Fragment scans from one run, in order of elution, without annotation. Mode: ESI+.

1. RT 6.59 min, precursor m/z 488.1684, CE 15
(144.1024,23)
(159.0839,24)
(309.2049,31)
(311.1241,29)
(312.1244,28)
(315.1992,44)
(316.1924,28)
(327.0659,23)
(330.0635,53)
(488.1696,100)

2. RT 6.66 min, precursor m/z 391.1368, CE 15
(119.0835,48)
(149.0256,88)
(149.0993,51)
(155.0842,49)
(185.1350,49)
(189.1695,100)
(220.9967,58)
(314.1007,52)
(329.2929,56)
(339.1327,56)

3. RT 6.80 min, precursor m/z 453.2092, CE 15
(173.0978,55)
(195.1401,52)
(228.9072,36)
(263.1294,74)
(279.1477,56)
(279.1932,100)
(280.1987,43)
(288.0856,48)
(292.1338,46)
(413.2644,35)

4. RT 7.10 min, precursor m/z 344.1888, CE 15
(105.0720,65)
(107.8729,83)
(119.0877,100)
(131.0893,81)
(160.1782,53)
(197.9619,53)
(258.1609,63)
(295.7076,53)
(304.3353,89)
(324.0114,68)

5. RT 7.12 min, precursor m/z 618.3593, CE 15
(409.3406,11)
(443.2399,100)
(443.2492,23)
(443.3093,16)
(443.9956,9)
(444.2361,21)
(444.2435,11)
(543.8521,8)
(618.3535,30)
(618.3662,34)

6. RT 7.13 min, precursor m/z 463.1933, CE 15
(188.1190,31)
(245.0731,31)
(269.1847,32)
(287.1584,100)
(287.1973,35)
(289.2125,65)
(290.2093,40)
(321.2595,33)
(322.1101,47)
(364.1842,46)

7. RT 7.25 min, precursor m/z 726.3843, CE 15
(126.0914,16)
(154.0866,16)
(416.1966,90)
(417.1957,15)
(541.2806,76)
(542.2850,26)
(601.3005,19)
(666.3658,36)
(667.3655,19)
(726.3842,100)

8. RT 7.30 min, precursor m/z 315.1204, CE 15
(141.8209,25)
(158.8911,31)
(193.0539,24)
(203.1079,24)
(222.2516,38)
(231.9048,23)
(277.1397,23)
(287.1267,22)
(315.1168,100)
(315.1243,84)

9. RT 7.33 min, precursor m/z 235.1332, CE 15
(119.0859,51)
(125.0262,51)
(138.0404,43)
(156.8899,32)
(185.0443,30)
(189.1622,33)
(195.0721,100)
(195.1024,72)
(203.0613,37)
(217.1930,41)

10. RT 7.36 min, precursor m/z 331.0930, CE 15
(128.9881,100)
(152.1062,77)
(157.0631,73)
(161.1323,62)
(205.0548,80)
(207.0642,70)
(209.1102,73)
(248.1588,57)
(259.0027,52)
(260.0731,52)

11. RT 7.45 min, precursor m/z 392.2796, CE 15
(131.9781,39)
(144.9428,39)
(150.0276,36)
(171.1146,44)
(223.1425,46)
(225.0937,39)
(263.1626,39)
(293.3462,61)
(331.4121,75)
(392.2757,100)

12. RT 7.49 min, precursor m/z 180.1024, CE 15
(100.9581,27)
(120.0801,56)
(123.0129,88)
(132.9464,27)
(145.0655,52)
(145.0707,100)
(152.0658,42)
(166.0763,60)
(166.0875,33)

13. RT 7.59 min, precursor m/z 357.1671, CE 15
(191.0773,36)
(204.1434,27)
(237.9994,20)
(253.0960,20)
(282.0758,21)
(283.0846,20)
(299.1814,25)
(355.2929,42)
(357.1653,100)
(357.1714,86)

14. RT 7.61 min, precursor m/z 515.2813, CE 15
(164.9285,80)
(170.9282,56)
(241.1041,47)
(311.2968,47)
(338.8957,49)
(340.1950,64)
(343.0137,47)
(401.2148,100)
(445.1444,47)
(475.1917,88)

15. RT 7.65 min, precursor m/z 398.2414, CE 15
(398.2415,100)

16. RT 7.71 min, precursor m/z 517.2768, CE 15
(276.2274,4)
(296.7755,3)
(335.6596,4)
(341.2456,100)
(342.2493,36)
(343.2580,4)
(435.8730,4)
(457.8311,3)
(501.2176,4)
(517.2705,7)

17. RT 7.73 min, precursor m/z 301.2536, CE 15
(149.1041,34)
(159.1098,40)
(173.1352,57)
(200.0981,58)
(217.1054,100)
(237.0452,62)
(284.2388,37)
(284.2455,32)
(285.2490,45)
(294.3665,47)

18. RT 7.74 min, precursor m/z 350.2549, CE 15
(105.0704,85)
(115.0925,76)
(123.0440,73)
(133.1048,58)
(145.1009,73)
(165.0677,57)
(165.1274,100)
(231.0654,90)
(253.1346,65)
(255.2082,60)

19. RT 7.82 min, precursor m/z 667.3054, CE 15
(105.0729,50)
(163.1144,100)
(165.0949,93)
(281.1489,87)
(322.8718,39)
(472.2797,54)
(492.2776,43)
(498.7780,49)
(625.0201,52)
(651.3456,57)

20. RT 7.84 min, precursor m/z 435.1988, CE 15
(163.0470,61)
(194.1332,75)
(259.1665,71)
(296.0721,58)
(319.9137,100)
(329.6541,68)
(336.6956,61)
(360.4223,61)
(406.2200,62)
(419.3820,79)

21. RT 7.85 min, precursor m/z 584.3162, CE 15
(260.3234,4)
(274.7800,4)
(274.9192,3)
(395.2659,3)
(453.4626,4)
(458.0136,4)
(488.8416,3)
(505.2885,6)
(571.5790,3)
(584.3165,100)

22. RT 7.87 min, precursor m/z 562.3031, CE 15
(168.1048,25)
(309.1387,22)
(385.1353,35)
(390.8593,31)
(402.7251,34)
(408.2584,21)
(410.0843,22)
(424.0356,21)
(458.8401,27)
(562.3035,100)

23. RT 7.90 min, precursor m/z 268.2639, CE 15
(179.1272,8)
(180.8320,10)
(216.1146,8)
(235.7828,10)
(235.9637,15)
(239.8378,8)
(242.0582,11)
(248.7548,7)
(258.7265,14)
(268.2643,100)

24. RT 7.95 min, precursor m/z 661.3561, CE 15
(104.0723,60)
(312.8773,53)
(344.8527,100)
(443.3286,53)
(457.8437,55)
(485.3646,69)
(490.2120,62)
(526.0056,81)
(610.0751,53)
(661.3517,79)

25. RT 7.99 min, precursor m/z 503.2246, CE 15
(337.1274,3)
(355.1313,7)
(356.1402,3)
(393.2004,6)
(423.2070,4)
(423.2218,4)
(425.1214,3)
(428.2411,3)
(485.2126,5)
(503.2258,100)

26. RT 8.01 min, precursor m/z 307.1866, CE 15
(148.9897,31)
(150.0541,47)
(158.9751,30)
(199.0785,62)
(218.0724,45)
(245.8929,47)
(260.2365,55)
(279.1060,34)
(281.3496,41)
(296.1251,100)

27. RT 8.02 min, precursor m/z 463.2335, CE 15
(133.1036,8)
(141.9624,5)
(149.0973,100)
(150.1042,10)
(277.1119,6)
(291.1294,5)
(292.8994,5)
(341.2919,7)
(342.2881,5)
(399.1776,5)

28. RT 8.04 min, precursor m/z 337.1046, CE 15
(117.1382,68)
(169.8237,79)
(227.2305,76)
(250.0422,65)
(252.2828,56)
(253.1413,79)
(292.6900,100)
(304.7976,56)
(305.9586,66)
(337.1044,81)

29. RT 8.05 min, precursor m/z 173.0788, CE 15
(128.0510,40)
(130.0004,36)
(130.0676,45)
(143.1582,100)
(144.0906,34)

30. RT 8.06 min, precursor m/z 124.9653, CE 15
(107.0625,100)
(120.3808,31)
(123.4063,29)

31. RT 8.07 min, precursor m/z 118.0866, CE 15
(100.1139,40)
(118.0879,100)

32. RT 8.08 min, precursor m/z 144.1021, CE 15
(103.8694,79)
(103.9581,100)

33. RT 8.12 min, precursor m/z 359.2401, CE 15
(113.1121,1)
(129.9193,1)
(151.0523,1)
(157.0178,1)
(182.0031,1)
(189.1289,1)
(218.7503,1)
(321.9452,1)
(349.8134,1)
(359.2404,100)

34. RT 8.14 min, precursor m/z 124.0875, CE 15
(106.0728,100)
(107.0592,83)
(107.9264,65)
(124.0840,91)

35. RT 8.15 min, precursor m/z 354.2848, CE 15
(121.1000,58)
(131.0438,49)
(145.1036,51)
(146.0849,44)
(170.0939,42)
(188.9726,100)
(232.1409,42)
(258.0992,42)
(281.8077,58)
(318.8625,42)

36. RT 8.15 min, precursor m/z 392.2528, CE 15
(150.0268,54)
(168.0818,72)
(186.9081,54)
(219.1027,54)
(232.0567,100)
(279.8702,77)
(304.0904,64)
(309.0500,85)
(347.1603,69)
(385.3260,54)

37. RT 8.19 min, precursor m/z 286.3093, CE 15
(114.9544,24)
(136.9130,26)
(145.9895,28)
(190.1516,59)
(201.0903,26)
(249.0545,100)
(271.1555,26)

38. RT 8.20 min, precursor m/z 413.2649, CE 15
(122.9492,48)
(128.9757,69)
(144.9259,55)
(165.0302,49)
(310.9198,47)
(311.0434,47)
(333.0629,57)
(348.2368,100)
(372.1676,57)
(413.2588,48)

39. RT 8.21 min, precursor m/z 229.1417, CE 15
(117.0591,41)
(159.0929,56)
(174.1268,76)
(189.1139,37)
(202.0766,34)
(203.0875,100)

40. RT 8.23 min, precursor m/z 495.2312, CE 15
(212.0020,7)
(279.9833,6)
(379.8671,9)
(392.0824,7)
(395.7439,7)
(399.9313,8)
(414.4458,6)
(436.2067,6)
(439.7432,9)
(495.2316,100)

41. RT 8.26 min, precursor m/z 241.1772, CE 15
(114.0927,41)
(150.1047,62)
(153.0672,44)
(160.0864,56)
(170.0609,58)
(171.9009,46)
(183.0332,33)
(216.2221,100)
(226.1201,46)

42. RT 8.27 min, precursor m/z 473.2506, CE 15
(222.9102,58)
(250.9691,76)
(268.8515,52)
(304.8577,76)
(317.2063,82)
(337.0576,48)
(342.0067,97)
(358.8886,100)
(429.0054,52)
(464.4561,55)

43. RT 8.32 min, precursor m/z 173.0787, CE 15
(131.0816,76)
(132.0814,100)
(144.0800,59)
(145.0879,43)
(158.0940,43)
(161.0910,43)
(171.0789,57)

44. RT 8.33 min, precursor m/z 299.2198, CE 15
(128.0639,57)
(143.0874,36)
(181.0509,43)
(197.8343,45)
(230.0948,59)
(247.1301,45)
(265.0174,41)
(272.1721,100)
(272.9341,50)
(282.8781,38)

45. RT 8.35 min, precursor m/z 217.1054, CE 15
(110.0600,64)
(115.0556,80)
(123.0827,48)
(135.9834,64)
(143.0732,41)
(145.0629,39)
(151.1025,72)
(159.0919,75)
(190.0569,100)

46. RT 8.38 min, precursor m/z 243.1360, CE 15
(115.0527,25)
(124.0869,33)
(128.8534,74)
(133.0781,33)
(146.0305,41)
(146.0609,46)
(191.9892,30)
(194.7993,28)
(206.0293,100)
(240.0580,28)

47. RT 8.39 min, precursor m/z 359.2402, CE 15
(119.0858,11)
(161.9593,5)
(205.8878,8)
(244.0710,4)
(275.0606,7)
(300.1315,6)
(308.6622,6)
(326.8325,8)
(326.8423,6)
(359.2412,100)

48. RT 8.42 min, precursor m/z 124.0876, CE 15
(109.0905,31)
(124.0861,100)

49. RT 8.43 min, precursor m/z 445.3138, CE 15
(107.0880,42)
(138.9275,60)
(184.8894,61)
(222.9084,73)
(294.8778,32)
(298.8361,56)
(360.9286,32)
(369.2731,48)
(426.7659,56)
(445.3089,100)

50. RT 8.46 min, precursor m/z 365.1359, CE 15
(140.0024,5)
(147.0801,9)
(160.0538,6)
(220.0354,5)
(222.9099,4)
(279.1561,5)
(279.8030,7)
(344.4043,31)
(350.8972,5)
(365.1367,100)

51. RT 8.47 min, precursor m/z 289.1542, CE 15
(120.0821,40)
(121.9095,40)
(147.0664,51)
(190.1253,49)
(191.0836,57)
(220.8701,49)
(247.0342,55)
(263.0695,43)
(267.0538,100)
(279.1724,57)

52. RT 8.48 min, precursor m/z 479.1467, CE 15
(140.0711,68)
(160.0428,68)
(184.0724,97)
(184.8860,95)
(258.0714,63)
(269.2250,100)
(308.9607,79)
(318.2798,89)
(383.8213,66)
(421.3484,73)

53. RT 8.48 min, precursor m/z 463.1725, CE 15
(115.0753,53)
(193.0450,86)
(291.1182,51)
(322.8676,67)
(339.1554,53)
(345.2144,95)
(382.9748,60)
(427.2508,65)
(428.3548,70)
(448.3522,100)

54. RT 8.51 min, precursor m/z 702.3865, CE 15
(199.0945,3)
(225.2784,3)
(344.3134,4)
(357.7263,5)
(409.0171,3)
(415.3874,3)
(511.4081,4)
(572.0764,3)
(678.0492,3)
(702.3851,100)

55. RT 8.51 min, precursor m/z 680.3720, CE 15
(172.1444,1)
(397.2127,2)
(408.3907,2)
(412.1874,1)
(444.1124,1)
(472.2589,2)
(508.6825,2)
(634.8548,1)
(670.0937,2)
(680.3724,100)

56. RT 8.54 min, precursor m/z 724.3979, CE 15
(158.9630,46)
(242.9306,65)
(261.0589,59)
(324.1177,48)
(412.8318,48)
(420.8354,54)
(522.1024,100)
(628.9487,48)
(716.6955,69)
(724.4035,52)

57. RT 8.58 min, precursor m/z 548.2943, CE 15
(200.8637,3)
(217.1596,2)
(270.8488,3)
(328.0671,2)
(400.3232,2)
(465.1177,3)
(486.1947,3)
(497.7236,2)
(541.5644,2)
(548.2931,100)

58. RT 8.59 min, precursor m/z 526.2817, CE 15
(105.0690,2)
(186.9083,2)
(199.0932,1)
(333.7262,1)
(339.6564,3)
(365.1398,1)
(388.3156,2)
(440.6954,1)
(523.2701,2)
(526.2815,100)

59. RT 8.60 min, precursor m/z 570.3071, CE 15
(251.1825,17)
(266.8732,16)
(296.1197,25)
(312.8769,16)
(322.8629,23)
(412.8290,24)
(433.4702,20)
(514.9420,20)
(555.3958,17)
(570.3071,100)

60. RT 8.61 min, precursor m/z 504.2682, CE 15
(126.0671,3)
(222.9026,4)
(304.8389,4)
(304.8553,4)
(322.8632,4)
(332.8344,4)
(389.2292,4)
(394.9700,3)
(435.2162,3)
(504.2687,100)

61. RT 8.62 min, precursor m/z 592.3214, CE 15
(182.8975,56)
(281.1285,80)
(317.2061,54)
(363.8883,54)
(401.8292,69)
(428.8611,96)
(516.2077,56)
(523.2148,54)
(555.7771,56)
(556.3390,100)

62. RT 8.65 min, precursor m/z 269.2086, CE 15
(130.0611,35)
(153.9115,49)
(158.0925,32)
(163.0817,51)
(187.1115,41)
(187.1235,43)
(230.1360,44)
(238.8856,100)
(243.0108,32)
(269.2085,89)

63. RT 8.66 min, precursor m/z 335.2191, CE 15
(168.8847,48)
(171.0073,31)
(182.0932,33)
(190.0467,48)
(216.0223,100)
(278.9198,78)
(280.1564,41)
(297.1496,55)
(317.2186,52)
(327.1799,45)

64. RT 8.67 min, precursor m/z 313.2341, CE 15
(119.0763,9)
(121.0269,12)
(147.0819,10)
(149.0243,100)
(150.0288,9)
(152.0629,8)
(178.9639,24)
(195.1726,10)
(196.9719,8)
(313.2344,17)

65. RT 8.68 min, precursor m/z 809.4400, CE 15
(286.9383,21)
(516.1762,23)
(516.6725,22)
(549.8703,34)
(606.3875,25)
(619.3795,24)
(630.7607,42)
(634.5536,24)
(674.0118,21)
(809.4454,100)

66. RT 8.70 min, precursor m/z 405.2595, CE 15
(202.2190,10)
(243.9998,9)
(297.0472,10)
(300.9243,14)
(305.0594,16)
(325.1532,9)
(360.7248,14)
(365.8244,9)
(373.6863,12)
(405.2602,100)

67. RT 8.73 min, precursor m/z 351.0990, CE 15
(115.0927,67)
(120.0824,100)
(184.8862,72)
(195.0984,84)
(214.0566,88)
(227.1565,72)
(230.1406,93)
(283.0909,76)
(283.1778,88)
(294.1611,88)

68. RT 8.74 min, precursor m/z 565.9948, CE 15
(151.0004,59)
(219.0544,59)
(267.3043,64)
(289.1562,79)
(301.2126,72)
(317.9308,100)
(347.1717,79)
(496.7240,64)
(523.7568,62)
(565.9948,97)

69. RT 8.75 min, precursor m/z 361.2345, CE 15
(105.0009,100)
(105.0063,26)
(124.0641,21)
(209.1313,15)
(321.1968,16)
(336.0091,25)
(344.8483,45)
(346.8455,22)
(351.0963,17)
(361.2356,77)

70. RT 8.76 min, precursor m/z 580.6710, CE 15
(141.0719,22)
(182.9625,27)
(184.8885,28)
(231.1701,40)
(252.8753,39)
(301.1366,100)
(311.2939,29)
(312.8755,27)
(351.1509,23)
(392.2141,31)

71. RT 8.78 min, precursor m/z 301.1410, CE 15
(100.8710,19)
(132.0206,24)
(191.8286,25)
(247.0903,21)
(251.9244,23)
(256.1463,24)
(267.8688,20)
(280.2307,19)
(297.9772,22)
(301.1443,100)

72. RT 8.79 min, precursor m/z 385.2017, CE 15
(133.1010,82)
(174.9806,79)
(184.8856,100)
(185.1804,74)
(217.0139,87)
(243.7474,76)
(294.0914,68)
(295.1291,82)
(296.3357,68)
(332.1501,71)

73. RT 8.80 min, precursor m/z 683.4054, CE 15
(147.0787,7)
(257.9852,8)
(272.8685,9)
(376.7939,9)
(409.2656,7)
(528.4746,7)
(572.0391,9)
(615.2223,12)
(640.3537,8)
(683.4105,100)

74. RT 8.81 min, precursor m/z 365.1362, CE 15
(120.0830,71)
(147.1181,91)
(154.9822,74)
(171.1160,100)
(222.9106,74)
(231.1002,97)
(283.0785,71)
(318.1139,71)
(328.1713,71)
(331.0240,74)

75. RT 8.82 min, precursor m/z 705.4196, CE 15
(174.9367,11)
(235.1099,11)
(296.8719,11)
(317.2102,10)
(442.7942,11)
(482.7488,10)
(519.3692,10)
(540.9808,19)
(601.6348,10)
(705.4167,100)

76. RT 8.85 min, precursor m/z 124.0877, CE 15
(120.6084,100)
(124.0854,37)
(124.0906,16)

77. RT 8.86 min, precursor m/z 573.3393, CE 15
(184.8928,16)
(310.9203,10)
(314.8087,10)
(344.8641,9)
(356.8874,11)
(366.8197,8)
(405.8813,8)
(472.7544,10)
(508.3094,9)
(573.3423,100)

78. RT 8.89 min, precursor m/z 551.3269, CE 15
(148.0312,84)
(154.9712,100)
(175.0781,85)
(244.8870,74)
(306.8294,82)
(328.8344,82)
(360.8161,74)
(408.1671,82)
(483.9945,82)
(551.3213,79)

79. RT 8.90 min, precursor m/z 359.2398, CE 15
(158.9030,7)
(159.1192,10)
(186.9082,7)
(222.9115,7)
(229.1156,11)
(233.0344,6)
(317.1788,7)
(318.1512,4)
(319.2217,5)
(359.2404,100)

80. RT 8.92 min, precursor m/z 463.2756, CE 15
(210.9572,21)
(235.8432,36)
(264.9202,23)
(277.1092,27)
(304.7903,28)
(306.1712,21)
(308.8041,21)
(327.8329,21)
(378.2696,22)
(463.2751,100)

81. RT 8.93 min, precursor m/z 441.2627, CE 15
(143.8557,11)
(154.9684,6)
(204.9871,10)
(272.9758,11)
(297.2798,8)
(312.8724,7)
(346.1641,7)
(371.2817,9)
(429.8157,10)
(441.2636,100)

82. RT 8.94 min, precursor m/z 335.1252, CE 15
(145.1003,54)
(146.0845,88)
(163.9871,54)
(175.1302,100)
(184.8885,51)
(201.8689,61)
(265.1660,85)
(296.3354,85)
(319.3107,49)
(328.8324,44)

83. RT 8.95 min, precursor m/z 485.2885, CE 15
(126.9720,38)
(173.0741,46)
(287.2338,39)
(289.1635,54)
(301.9349,43)
(308.8847,38)
(319.2256,51)
(443.3162,38)
(458.7906,56)
(485.2906,100)

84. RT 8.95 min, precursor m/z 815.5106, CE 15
(216.9230,3)
(309.0846,3)
(518.7814,4)
(530.8087,3)
(617.6290,3)
(729.3986,3)
(749.2365,3)
(751.5107,3)
(782.9620,3)
(815.5093,100)

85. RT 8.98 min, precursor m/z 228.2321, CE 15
(113.9018,11)
(135.0932,11)
(141.0842,13)
(168.1782,15)
(175.0824,16)
(176.9698,14)
(189.2068,15)
(200.8100,12)
(211.8865,16)
(228.2312,100)

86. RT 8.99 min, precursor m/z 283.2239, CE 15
(106.0637,41)
(107.0871,32)
(134.0960,53)
(183.1033,32)
(223.1766,20)
(236.1139,27)
(244.9587,25)
(274.0764,22)
(278.0795,20)
(283.2217,100)

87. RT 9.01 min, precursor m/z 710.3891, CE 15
(341.3840,34)
(343.2234,28)
(345.1864,30)
(352.8386,31)
(357.1804,40)
(450.2384,26)
(465.4906,29)
(578.2508,32)
(666.1370,26)
(710.3856,100)

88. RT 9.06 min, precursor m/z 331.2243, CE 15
(113.9366,16)
(115.1339,15)
(119.8455,15)
(136.0473,14)
(173.8717,14)
(227.9425,14)
(229.8525,14)
(266.8922,20)
(288.1093,18)
(331.2236,100)

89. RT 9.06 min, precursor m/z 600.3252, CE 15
(200.8684,4)
(287.1500,2)
(292.2343,3)
(427.2074,2)
(428.7022,2)
(448.6669,2)
(463.2487,3)
(549.2894,2)
(551.3006,2)
(600.3268,100)

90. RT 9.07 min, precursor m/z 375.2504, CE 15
(108.0692,16)
(119.0858,12)
(120.0834,17)
(238.8797,11)
(240.9171,12)
(284.2972,11)
(304.3261,14)
(312.8194,13)
(367.1168,12)
(375.2546,100)

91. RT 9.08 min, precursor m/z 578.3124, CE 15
(222.9089,6)
(244.8875,6)
(245.1948,5)
(370.9395,6)
(401.9637,6)
(482.9593,5)
(495.1460,7)
(538.7047,6)
(551.3082,15)
(578.3121,100)

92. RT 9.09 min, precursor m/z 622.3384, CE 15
(128.9531,52)
(351.1882,59)
(353.0839,67)
(371.1666,84)
(385.9146,55)
(386.8083,100)
(426.7679,52)
(426.8039,66)
(588.2822,90)
(622.3371,57)

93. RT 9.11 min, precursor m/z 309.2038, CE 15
(210.1778,25)
(238.9281,24)
(246.9427,23)
(278.9452,27)
(282.8620,29)
(285.9745,23)
(292.0056,27)
(296.1230,36)
(297.0580,24)
(309.2063,100)

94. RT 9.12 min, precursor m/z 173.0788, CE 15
(105.0444,92)
(106.9718,50)
(115.0913,38)
(118.0650,55)
(129.0719,55)
(130.0753,52)
(132.0813,48)
(133.9320,77)
(136.0717,100)
(147.0942,45)

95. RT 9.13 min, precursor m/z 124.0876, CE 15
(102.1360,100)
(124.0862,91)

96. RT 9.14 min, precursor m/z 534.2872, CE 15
(128.9529,92)
(244.8867,76)
(266.0530,65)
(269.8453,71)
(281.0535,69)
(346.8704,100)
(386.8058,67)
(444.7680,77)
(485.8262,71)
(496.3147,80)

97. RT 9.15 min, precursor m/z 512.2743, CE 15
(135.0065,53)
(142.9347,51)
(174.1312,100)
(174.9372,62)
(174.9418,86)
(182.8936,89)
(364.0037,95)
(401.2463,71)
(450.8186,62)
(501.7310,58)

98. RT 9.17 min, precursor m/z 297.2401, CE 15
(101.0635,16)
(142.1180,15)
(157.8523,22)
(184.8656,16)
(193.8563,17)
(243.7783,15)
(246.0322,14)
(261.2282,26)
(262.7083,15)
(297.2401,100)

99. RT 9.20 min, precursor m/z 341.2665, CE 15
(176.0904,12)
(216.1016,9)
(222.9072,5)
(270.8845,7)
(282.1455,6)
(298.1218,7)
(299.7806,16)
(311.0842,9)
(341.2617,100)
(341.2687,92)

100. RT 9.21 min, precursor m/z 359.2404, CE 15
(103.0537,6)
(184.8866,3)
(193.0789,5)
(204.0653,7)
(282.8803,6)
(287.0854,7)
(344.1466,4)
(344.8428,11)
(359.2424,100)

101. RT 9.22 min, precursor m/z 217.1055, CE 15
(118.0526,20)
(122.0882,22)
(127.0542,28)
(128.0615,23)
(134.0727,33)
(143.0709,23)
(144.0795,29)
(150.0377,37)
(175.9915,23)
(217.1052,100)

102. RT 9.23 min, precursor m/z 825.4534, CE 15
(104.1280,91)
(188.0847,80)
(346.7903,87)
(435.8223,69)
(506.8495,62)
(579.4996,73)
(608.7729,71)
(652.4562,71)
(655.7037,80)
(823.5694,100)

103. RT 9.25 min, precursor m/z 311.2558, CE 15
(121.9036,72)
(167.0705,71)
(217.7723,82)
(219.0481,59)
(228.0522,79)
(238.9500,100)
(262.3176,62)
(284.0198,90)
(308.0062,69)
(311.2535,61)

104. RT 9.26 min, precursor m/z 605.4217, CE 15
(301.1720,3)
(455.4638,3)
(479.5792,3)
(489.1669,7)
(496.9061,6)
(503.6122,3)
(532.3090,3)
(534.6838,4)
(592.4390,4)
(605.4220,100)

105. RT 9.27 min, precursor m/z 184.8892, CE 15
(118.0531,79)
(132.0691,100)
(145.0787,41)
(146.0742,46)
(148.0373,51)
(156.0779,41)
(159.0874,38)
(168.1029,38)
(172.1153,90)

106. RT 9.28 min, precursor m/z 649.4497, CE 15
(158.9635,27)
(237.8372,21)
(244.8919,23)
(261.0885,30)
(440.8845,33)
(485.2672,27)
(554.7747,22)
(578.6974,27)
(609.0347,22)
(649.4433,100)

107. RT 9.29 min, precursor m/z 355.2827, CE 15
(148.1134,9)
(168.8933,31)
(191.1639,13)
(222.9109,9)
(233.1461,8)
(237.1460,9)
(239.0908,8)
(296.8966,9)
(355.2785,100)
(355.2868,46)

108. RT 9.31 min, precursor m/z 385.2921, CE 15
(138.9424,1)
(243.1197,1)
(267.3073,1)
(274.0213,1)
(287.9823,1)
(327.3039,1)
(351.1585,1)
(369.8736,1)
(382.8197,1)
(385.2919,100)

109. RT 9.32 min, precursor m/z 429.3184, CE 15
(105.0713,2)
(275.1021,2)
(279.2491,2)
(283.2664,1)
(289.1461,2)
(291.9507,2)
(344.8153,1)
(360.1394,2)
(406.4717,2)
(429.3182,100)

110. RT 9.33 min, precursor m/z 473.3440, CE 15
(131.0841,15)
(135.0042,16)
(184.8941,17)
(351.2413,17)
(362.7604,13)
(382.9813,16)
(433.4485,16)
(435.0186,16)
(449.8293,29)
(473.3459,100)

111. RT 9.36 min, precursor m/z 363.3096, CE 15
(144.0716,58)
(184.8911,78)
(210.1297,100)
(249.1881,87)
(259.2170,60)
(279.1179,49)
(280.2083,49)
(304.1870,67)
(304.8575,47)
(363.3115,49)

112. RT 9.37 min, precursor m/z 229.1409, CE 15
(101.0196,57)
(119.0865,35)
(131.0639,31)
(133.0763,59)
(134.0713,59)
(144.0791,40)
(146.0785,28)
(163.1098,37)
(177.1142,100)
(229.1444,61)

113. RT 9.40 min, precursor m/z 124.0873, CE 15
(107.0576,25)
(107.2962,45)
(124.0869,100)

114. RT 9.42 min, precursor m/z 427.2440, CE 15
(131.0115,85)
(135.0332,66)
(158.9663,100)
(204.1449,77)
(242.8439,71)
(293.1351,52)
(311.2981,61)
(357.1551,69)
(423.6938,80)
(427.2441,59)

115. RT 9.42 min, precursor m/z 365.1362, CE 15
(184.8896,63)
(207.9629,13)
(230.0795,15)
(232.9894,13)
(289.2617,23)
(326.8389,18)
(327.1900,30)
(347.1694,17)
(355.1268,14)
(365.1398,100)

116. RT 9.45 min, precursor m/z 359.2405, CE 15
(188.9097,6)
(209.7982,13)
(211.8815,8)
(234.2236,6)
(245.2752,6)
(253.1844,6)
(272.9315,8)
(282.6996,6)
(340.1967,8)
(359.2399,100)

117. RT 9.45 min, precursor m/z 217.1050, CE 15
(106.0688,30)
(115.0556,89)
(117.0705,54)
(128.0636,50)
(133.0901,30)
(138.1608,37)
(157.0652,31)
(161.0722,56)
(176.1147,47)
(217.1055,100)

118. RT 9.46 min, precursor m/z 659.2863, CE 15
(119.9205,68)
(273.1833,58)
(319.0775,60)
(344.8116,87)
(348.1800,60)
(445.3943,55)
(467.3763,62)
(526.8824,100)
(582.5023,85)
(646.6747,70)

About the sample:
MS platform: Waters SYNAPT G2-S
